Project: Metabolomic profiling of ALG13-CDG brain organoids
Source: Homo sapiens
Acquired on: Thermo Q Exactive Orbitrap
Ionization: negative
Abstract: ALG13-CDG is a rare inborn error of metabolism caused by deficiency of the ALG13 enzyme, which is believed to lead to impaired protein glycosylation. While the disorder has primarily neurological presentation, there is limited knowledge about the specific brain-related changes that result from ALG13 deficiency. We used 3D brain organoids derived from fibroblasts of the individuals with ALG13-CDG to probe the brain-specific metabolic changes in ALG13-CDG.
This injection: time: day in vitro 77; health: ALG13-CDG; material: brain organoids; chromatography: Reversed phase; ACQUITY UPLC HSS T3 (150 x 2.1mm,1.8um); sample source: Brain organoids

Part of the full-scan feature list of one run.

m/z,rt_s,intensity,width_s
130.944,702,1.3e7,8
155.002,702,9.3e6,6
116.921,702,3.9e6,267
156.067,702,1.7e6,43
128.950,702,7.7e5,243
174.908,702,7.0e5,219
170.911,702,6.4e5,222
230.176,702,6.0e5,195
228.160,702,5.7e5,223
172.958,705,3.3e6,192
154.948,705,5.1e5,79
94.030,705,2.3e6,911
232.979,705,5.6e5,90
168.067,706,6.1e5,196
103.040,707,1.3e7,3
117.056,707,7.1e6,5
96.970,708,1.2e7,18
101.025,708,1.6e7,2
119.035,708,6.3e6,3
340.070,709,1.3e6,10
155.002,709,8.8e6,4
114.056,709,1.5e6,305
218.140,710,9.3e6,100
158.119,710,5.9e6,158
132.924,710,4.2e6,37
131.071,710,9.3e5,19
124.992,710,8.7e5,9
171.078,710,5.1e5,8
199.059,712,1.2e6,10
130.944,712,1.3e7,11
114.020,712,1.9e6,10
119.035,718,5.3e6,2
317.057,718,4.2e6,18
155.002,719,8.0e6,6
218.139,719,8.3e6,8
218.098,720,2.6e6,3
119.035,721,5.9e6,4
254.080,721,2.9e6,12
328.101,721,1.5e6,10
306.119,721,1.4e6,10
